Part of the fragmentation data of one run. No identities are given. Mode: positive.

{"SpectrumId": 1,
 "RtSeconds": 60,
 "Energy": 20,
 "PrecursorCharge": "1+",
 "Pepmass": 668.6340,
 "masses": [550.138,488.194,215.128,199.132,133.086,126.900,60.911,59.050],
 "heights": [570,630,621,999,736,529,466,833]}

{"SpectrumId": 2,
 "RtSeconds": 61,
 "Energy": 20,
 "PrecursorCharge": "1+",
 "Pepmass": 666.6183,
 "masses": [446.540,329.699,233.175,177.112,175.133,165.200,145.878,133.086,117.091,103.039,89.060,87.045,59.050],
 "heights": [132,120,210,462,304,127,97,686,738,172,803,258,999]}

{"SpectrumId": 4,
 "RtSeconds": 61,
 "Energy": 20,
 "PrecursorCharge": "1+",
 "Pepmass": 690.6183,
 "masses": [643.429,551.881,513.020,410.937,317.132,171.138,133.086,89.061,87.045,59.050,50.999],
 "heights": [519,490,514,480,451,590,542,627,577,999,424]}

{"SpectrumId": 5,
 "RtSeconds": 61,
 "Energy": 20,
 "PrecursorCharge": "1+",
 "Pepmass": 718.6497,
 "masses": [672.605,405.293,154.859,152.915],
 "heights": [999,694,761,713]}

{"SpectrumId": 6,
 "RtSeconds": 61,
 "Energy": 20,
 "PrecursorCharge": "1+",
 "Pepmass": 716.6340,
 "masses": [696.479,365.424,357.940,283.171,177.113,175.133,133.086,117.091,105.078,101.060,89.060,87.045,79.071,74.910,67.985,59.050],
 "heights": [170,155,155,154,289,177,756,345,131,999,815,278,142,147,135,634]}

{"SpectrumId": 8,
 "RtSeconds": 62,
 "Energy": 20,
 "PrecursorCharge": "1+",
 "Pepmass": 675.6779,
 "masses": [380.833,304.186,175.133,133.086,117.091,89.061,87.045,69.099,59.050],
 "heights": [303,260,388,348,999,304,254,250,751]}

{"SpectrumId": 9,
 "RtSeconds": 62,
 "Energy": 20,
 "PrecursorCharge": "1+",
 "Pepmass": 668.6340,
 "masses": [328.262,199.133,117.135,115.075,103.932,94.993,59.050],
 "heights": [464,999,451,543,416,429,509]}

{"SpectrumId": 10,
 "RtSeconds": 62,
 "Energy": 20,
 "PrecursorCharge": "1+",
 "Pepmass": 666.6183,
 "masses": [516.686,487.929,458.336,435.326,352.937,219.213,214.162,175.134,175.096,133.086,117.091,115.076,112.025,103.040,102.100,89.060,71.079,71.075,70.025,60.054,59.050,57.035,50.019],
 "heights": [72,74,74,74,64,54,54,180,77,332,392,87,60,60,68,247,140,999,60,59,465,87,65]}

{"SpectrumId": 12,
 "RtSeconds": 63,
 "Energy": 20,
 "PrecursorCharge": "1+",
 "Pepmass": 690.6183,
 "masses": [171.138,167.129,133.086,103.947,101.096,89.060,87.045,59.050],
 "heights": [975,463,999,482,420,597,456,681]}

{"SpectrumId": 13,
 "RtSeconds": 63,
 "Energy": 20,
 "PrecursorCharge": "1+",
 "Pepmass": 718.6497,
 "masses": [309.059,227.436,178.510,118.177,101.060,97.707,71.815,64.721,64.447,63.969,54.415,53.612],
 "heights": [228,429,203,189,187,999,199,173,189,230,199,204]}

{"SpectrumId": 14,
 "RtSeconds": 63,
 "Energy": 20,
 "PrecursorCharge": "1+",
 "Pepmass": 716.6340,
 "masses": [601.282,566.179,404.129,404.075,353.295,177.112,139.852,133.086,117.091,101.060,89.060,87.045,73.029,67.900,59.050],
 "heights": [179,185,179,176,163,315,157,402,579,999,566,219,145,153,445]}

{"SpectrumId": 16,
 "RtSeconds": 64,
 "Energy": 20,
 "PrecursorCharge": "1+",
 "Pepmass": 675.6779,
 "masses": [673.625,209.209,175.133,166.080,134.067,117.092,90.955,89.060,59.050,53.896,51.054],
 "heights": [292,229,390,298,225,653,294,481,999,228,262]}

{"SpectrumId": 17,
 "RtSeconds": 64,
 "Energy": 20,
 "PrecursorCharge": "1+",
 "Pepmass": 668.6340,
 "masses": [651.574,641.331,428.223,199.133,133.087,113.961,91.988,89.061,59.050,58.974],
 "heights": [715,712,754,999,709,661,754,731,619,605]}

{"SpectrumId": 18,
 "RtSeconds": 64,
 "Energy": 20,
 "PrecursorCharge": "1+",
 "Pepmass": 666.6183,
 "masses": [605.847,429.036,407.734,235.181,233.174,177.112,175.133,133.086,117.091,115.076,103.039,89.060,59.050,57.034],
 "heights": [133,122,113,118,139,231,372,304,819,177,124,427,999,128]}

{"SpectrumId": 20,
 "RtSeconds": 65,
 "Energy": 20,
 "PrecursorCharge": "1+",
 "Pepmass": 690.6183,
 "masses": [447.242,219.897,171.138,133.086,123.005,95.115,89.973,89.060,87.045,73.029,59.050],
 "heights": [484,487,999,541,494,497,481,656,676,624,830]}

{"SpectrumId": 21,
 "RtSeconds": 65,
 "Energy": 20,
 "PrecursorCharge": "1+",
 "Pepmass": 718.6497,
 "masses": [420.781,390.938,196.899,90.979],
 "heights": [999,994,841,851]}

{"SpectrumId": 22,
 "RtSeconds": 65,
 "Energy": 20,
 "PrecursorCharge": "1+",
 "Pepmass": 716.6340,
 "masses": [625.226,491.490,292.140,247.983,177.113,175.133,144.922,133.086,117.091,115.870,115.076,101.060,89.060,66.964,59.050,57.035],
 "heights": [122,126,139,132,146,168,116,303,324,115,136,999,329,127,419,142]}

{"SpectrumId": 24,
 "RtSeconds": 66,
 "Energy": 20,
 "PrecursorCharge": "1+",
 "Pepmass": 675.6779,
 "masses": [467.198,437.195,315.296,227.200,177.112,176.137,175.132,155.071,133.086,118.095,117.091,115.076,97.927,89.060,59.050],
 "heights": [223,615,280,900,249,244,360,209,743,310,718,241,236,515,999]}

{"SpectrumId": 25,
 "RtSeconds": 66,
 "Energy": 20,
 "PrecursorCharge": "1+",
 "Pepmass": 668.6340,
 "masses": [657.250,437.194,426.026,402.918,390.302,328.403,321.132,306.852,301.193,285.896,251.179,227.201,211.144,199.132,103.891,89.061,59.050,51.005],
 "heights": [613,999,488,549,571,504,624,578,483,498,573,533,620,662,450,605,789,466]}

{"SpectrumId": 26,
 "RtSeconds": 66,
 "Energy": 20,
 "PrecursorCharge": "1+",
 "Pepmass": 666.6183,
 "masses": [437.193,237.163,211.173,177.112,175.133,151.097,133.086,117.091,115.076,89.060,89.055,87.045,73.029,59.050],
 "heights": [135,109,105,177,351,101,280,734,208,366,127,240,154,999]}

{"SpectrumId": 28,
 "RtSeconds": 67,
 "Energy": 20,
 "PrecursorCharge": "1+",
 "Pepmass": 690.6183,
 "masses": [667.714,306.853,188.877,184.100,177.112,171.138,154.938,133.086,119.086,117.091,92.017,89.061,74.009,73.029,71.080,71.077,59.050,55.065],
 "heights": [57,63,60,53,94,152,59,148,68,81,61,91,59,73,141,999,113,57]}

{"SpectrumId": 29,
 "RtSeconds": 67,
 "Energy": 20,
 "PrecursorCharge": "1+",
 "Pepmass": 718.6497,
 "masses": [438.197,437.195,321.129,308.980,227.201,181.012,177.113,133.086,89.060,61.951,58.024],
 "heights": [606,438,329,271,363,236,444,999,607,244,237]}

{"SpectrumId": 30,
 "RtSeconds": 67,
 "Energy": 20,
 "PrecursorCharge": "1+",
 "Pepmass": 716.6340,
 "masses": [467.001,437.193,371.909,283.284,233.173,177.113,175.133,133.086,120.089,119.086,117.091,101.060,89.060,87.044,73.029,59.050],
 "heights": [170,562,164,276,176,229,417,450,197,340,474,999,497,181,209,623]}

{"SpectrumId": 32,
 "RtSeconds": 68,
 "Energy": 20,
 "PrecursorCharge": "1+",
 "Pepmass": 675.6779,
 "masses": [437.194,287.148,233.860,228.205,227.200,183.175,177.112,175.134,133.086,117.091,115.076,89.060,87.045,73.029,59.050],
 "heights": [340,85,80,83,999,72,194,77,494,336,82,491,77,72,413]}

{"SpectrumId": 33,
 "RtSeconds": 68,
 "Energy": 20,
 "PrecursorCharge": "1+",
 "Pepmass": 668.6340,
 "masses": [438.194,437.195,309.806,306.850,215.913,133.086,117.091,89.060,59.050],
 "heights": [226,999,187,325,221,414,202,197,258]}

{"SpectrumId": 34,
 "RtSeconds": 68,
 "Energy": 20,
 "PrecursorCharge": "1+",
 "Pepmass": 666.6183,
 "masses": [615.544,438.197,437.192,233.175,177.113,175.133,133.086,117.092,115.076,113.060,106.042,89.060,87.045,81.951,59.987,59.050,57.034,52.906],
 "heights": [125,184,267,137,141,412,350,622,250,100,105,252,112,92,112,999,122,96]}

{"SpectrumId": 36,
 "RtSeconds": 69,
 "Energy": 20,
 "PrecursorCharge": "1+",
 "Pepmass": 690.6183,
 "masses": [533.133,504.414,472.321,437.195,300.308,207.039,171.139,133.086,119.085,117.092,89.060,59.050,54.069],
 "heights": [330,336,304,893,318,318,982,999,373,505,658,514,381]}

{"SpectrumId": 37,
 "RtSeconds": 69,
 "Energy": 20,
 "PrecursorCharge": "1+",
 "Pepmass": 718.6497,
 "masses": [438.197,437.194,420.786,227.200,184.073,177.112,133.086,130.927,108.040,89.934,89.060,86.941,73.029,71.077,59.058],
 "heights": [163,177,69,76,93,126,195,50,50,57,179,54,69,999,51]}

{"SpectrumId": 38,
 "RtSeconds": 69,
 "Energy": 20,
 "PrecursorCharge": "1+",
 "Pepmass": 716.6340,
 "masses": [699.390,694.737,573.131,464.983,437.193,321.130,284.286,283.284,282.279,233.176,227.200,177.112,133.086,119.086,117.092,115.076,101.060,89.060,59.050,53.067],
 "heights": [137,118,119,111,472,146,155,256,288,180,137,155,415,433,185,150,999,372,357,95]}

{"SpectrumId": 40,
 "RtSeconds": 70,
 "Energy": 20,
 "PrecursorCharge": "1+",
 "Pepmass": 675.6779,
 "masses": [562.863,437.192,384.403,364.071,321.131,306.067,228.204,227.201,205.844,194.871,177.112,175.133,155.071,133.086,117.092,109.102,89.060,87.044,76.888,73.029,68.005,59.904,59.050],
 "heights": [47,250,46,43,47,44,66,999,41,41,172,76,45,498,217,52,434,50,41,52,40,40,262]}

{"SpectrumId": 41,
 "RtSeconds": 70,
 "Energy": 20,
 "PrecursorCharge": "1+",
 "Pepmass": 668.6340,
 "masses": [437.193,369.302,306.854,227.200,133.086,119.085,99.044,89.061,73.029,61.907,59.050],
 "heights": [999,315,291,301,519,258,304,305,287,294,369]}

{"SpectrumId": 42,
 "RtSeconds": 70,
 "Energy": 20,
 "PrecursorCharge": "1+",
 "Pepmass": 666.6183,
 "masses": [439.198,438.199,437.193,237.906,233.174,189.014,175.133,135.048,133.086,123.081,118.095,117.091,115.076,101.097,97.065,89.060,59.050,57.034],
 "heights": [103,160,282,96,223,88,235,100,228,97,111,726,148,120,113,270,999,100]}

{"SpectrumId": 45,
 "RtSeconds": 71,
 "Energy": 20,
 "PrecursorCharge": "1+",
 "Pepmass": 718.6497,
 "masses": [438.198,437.193,420.786,283.176,227.201,177.112,133.086,89.060,87.045,73.029,59.050],
 "heights": [532,556,242,291,375,296,999,820,185,191,242]}

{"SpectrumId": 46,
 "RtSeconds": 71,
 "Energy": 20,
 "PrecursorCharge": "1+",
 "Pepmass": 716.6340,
 "masses": [437.194,435.312,283.283,282.279,227.202,201.047,177.112,175.132,171.138,136.069,133.086,119.086,117.091,101.060,101.050,98.102,89.060,71.077,59.050],
 "heights": [152,60,230,258,71,77,136,100,138,53,151,397,123,439,68,50,176,999,149]}

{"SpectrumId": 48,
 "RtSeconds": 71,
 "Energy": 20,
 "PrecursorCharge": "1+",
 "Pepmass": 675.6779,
 "masses": [587.928,572.901,438.822,438.094,437.192,321.132,280.760,243.122,228.204,227.201,195.121,183.174,177.112,175.133,149.962,133.086,118.095,117.091,95.086,89.060,87.045,59.050,53.083],
 "heights": [35,46,36,37,190,37,35,48,115,999,42,41,155,66,32,401,45,175,58,461,72,233,36]}

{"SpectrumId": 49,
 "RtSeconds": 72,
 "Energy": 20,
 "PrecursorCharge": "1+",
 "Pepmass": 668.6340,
 "masses": [587.729,577.155,506.440,437.192,346.388,227.201,215.127,199.133,133.086,119.086,111.044,101.060,89.060],
 "heights": [211,255,214,999,203,356,230,245,237,330,222,199,436]}

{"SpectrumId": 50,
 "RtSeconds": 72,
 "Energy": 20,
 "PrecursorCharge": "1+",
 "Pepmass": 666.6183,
 "masses": [438.195,273.282,227.201,207.777,205.142,177.113,175.134,146.945,133.086,119.085,117.091,115.075,101.097,89.060,87.044,73.946,59.050,50.943],
 "heights": [164,110,185,130,117,113,256,106,159,145,794,130,143,285,108,136,999,103]}

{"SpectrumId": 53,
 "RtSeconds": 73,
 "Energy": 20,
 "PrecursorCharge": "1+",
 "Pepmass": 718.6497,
 "masses": [438.197,437.192,420.788,248.799,227.201,199.170,177.112,164.045,138.082,133.086,119.085,89.060,87.045,53.019,50.962],
 "heights": [218,300,355,187,534,259,385,175,179,999,444,846,246,149,184]}

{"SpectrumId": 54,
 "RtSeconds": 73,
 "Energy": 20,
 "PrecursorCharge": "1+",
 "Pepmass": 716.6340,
 "masses": [437.193,302.173,300.291,289.276,284.287,283.283,282.279,262.826,230.951,227.201,177.111,175.133,171.138,133.086,133.065,119.086,117.092,101.060,89.060,66.881,59.050],
 "heights": [261,99,158,116,265,525,541,98,103,188,135,108,222,227,95,999,120,460,219,74,261]}

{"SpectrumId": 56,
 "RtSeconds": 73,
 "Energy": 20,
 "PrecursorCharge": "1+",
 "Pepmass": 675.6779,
 "masses": [566.386,491.765,437.195,375.202,344.303,287.148,283.174,243.124,239.149,228.202,227.201,227.177,199.098,195.123,183.175,177.112,175.133,155.070,134.090,133.086,119.086,117.091,97.065,95.086,95.050,90.064,90.047,89.060,87.045,85.102,73.029,71.086,59.050],
 "heights": [28,22,81,35,21,54,51,23,43,109,999,32,35,31,46,147,36,33,21,354,21,84,23,27,26,24,22,443,78,24,22,24,127]}

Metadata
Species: Homo sapiens
Mass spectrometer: Thermo Q Exactive Plus Orbitrap
Clinical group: lean
Material: adipose tissue
Sample: depot location: Subcutaneous
Study: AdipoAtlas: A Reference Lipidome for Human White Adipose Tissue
